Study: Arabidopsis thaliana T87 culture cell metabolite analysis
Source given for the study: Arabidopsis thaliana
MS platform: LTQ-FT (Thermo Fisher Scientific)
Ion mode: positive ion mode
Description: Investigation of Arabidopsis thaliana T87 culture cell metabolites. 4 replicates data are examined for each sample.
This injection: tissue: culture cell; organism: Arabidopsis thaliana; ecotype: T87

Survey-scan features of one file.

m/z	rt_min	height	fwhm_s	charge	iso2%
233.790	43.98	1.1e4	15	-	-
233.792	43.98	1.0e4	9	-	-
294.264	43.98	9.7e3	12	-	-
689.867	43.98	7.1e3	6	-	-
841.446	43.98	6.7e3	6	-	-
696.337	43.98	5.8e3	12	-	-
661.363	43.98	5.1e3	7	-	-
1379.814	44.00	1.2e4	12	-	-
698.343	44.00	7.0e3	7	-	-
679.348	44.00	5.4e3	9	-	-
679.439	44.00	3.9e3	6	-	-
250.209	44.01	8.1e3	4	-	-
769.361	44.01	6.3e3	7	-	-
759.331	44.06	7.2e3	5	-	-
1189.672	44.11	6.3e3	7	-	-
229.141	44.15	5.9e3	19	-	-
512.292	44.17	1.1e4	13	-	-
471.296	44.19	1.1e4	7	-	-
489.307	44.19	1.1e4	13	-	-
506.333	44.20	3.7e4	12	1	-
294.264	44.20	8.9e3	7	-	-
511.289	44.22	3.4e4	12	-	-
338.267	44.22	5.2e3	11	-	-
685.462	44.22	3.5e3	11	-	-
207.159	44.22	3.3e3	7	-	-
511.277	44.23	5.5e3	11	-	-
1301.387	44.25	7.9e3	22	-	-
730.539	44.25	5.6e3	12	-	-
327.253	44.25	5.6e3	7	-	-
391.285	44.27	5.8e3	22	-	-
266.232	44.28	2.7e4	19	-	-
294.264	44.30	8.2e3	15	-	-
752.515	44.30	4.9e3	6	-	-
266.233	44.32	2.0e4	6	-	-
976.037	44.33	8.9e3	11	-	-
1301.050	44.35	1.0e4	6	-	-
596.311	44.35	9.4e3	17	-	-
272.191	44.35	7.2e3	11	-	-
271.190	44.35	3.7e3	7	-	-
601.266	44.36	7.6e3	9	-	-
712.501	44.36	5.2e3	19	-	-
708.490	44.36	4.8e3	16	-	-
614.331	44.38	8.9e3	16	-	-
532.385	44.38	3.9e3	8	-	-
597.289	44.38	2.9e3	6	-	-
597.304	44.39	2.3e4	14	1	-
250.209	44.39	5.7e3	15	-	-
272.192	44.41	3.9e3	4	-	-
423.267	44.43	6.5e3	11	-	-
310.182	44.43	6.2e3	8	-	-
687.291	44.43	5.3e3	10	-	-
312.660	44.43	4.1e3	6	-	-
423.275	44.44	4.1e4	10	1	-
619.287	44.44	1.0e4	15	1	-
207.159	44.44	4.6e3	23	-	-
579.285	44.46	8.7e3	5	-	-
620.349	44.47	8.1e3	11	1	-
512.273	44.47	7.8e3	43	-	-
620.438	44.47	6.7e3	16	-	-
641.292	44.47	3.9e3	6	-	-
250.209	44.52	5.1e3	8	-	-
224.185	44.54	5.1e3	17	-	-
266.233	44.55	2.2e4	9	-	-
478.294	44.55	6.2e3	11	-	-
644.593	44.55	3.6e3	4	-	-
685.460	44.57	2.7e3	8	-	-
711.497	44.59	1.2e4	58	-	-
294.264	44.59	7.8e3	31	-	-
272.191	44.59	6.8e3	17	-	-
703.511	44.60	7.3e3	29	-	-
666.604	44.60	5.1e3	8	-	-
229.141	44.62	5.4e3	6	-	-
733.480	44.65	4.9e3	9	-	-
709.479	44.68	1.0e4	15	-	-
250.209	44.68	6.3e3	5	-	-
730.540	44.70	5.1e3	18	-	-
532.385	44.70	2.3e3	5	-	-
696.418	44.72	5.9e3	8	-	-
708.490	44.75	4.5e3	18	-	-
702.522	44.80	2.4e3	11	-	-
953.414	44.83	5.7e3	9	-	-
338.683	44.83	3.8e3	10	-	-
673.421	44.86	2.8e4	12	-	-
511.288	44.86	1.5e4	12	-	-
493.338	44.86	6.2e3	9	-	-
336.208	44.86	5.7e3	6	-	-
637.380	44.87	1.4e4	9	-	-
713.513	44.87	7.3e3	46	-	-
506.333	44.89	1.5e4	11	-	-
674.424	44.91	8.5e3	12	-	-
489.306	44.91	6.7e3	10	-	-
338.687	44.91	6.6e3	11	-	-
267.236	44.91	4.7e3	8	-	-
664.465	44.91	4.1e3	8	-	-
739.344	44.94	7.9e3	6	-	-
1331.761	44.94	6.1e3	7	-	-
336.209	44.94	6.0e3	9	-	-
266.232	44.97	2.9e4	103	-	-
223.469	44.97	4.9e3	6	-	-
867.373	44.98	1.1e4	9	-	-
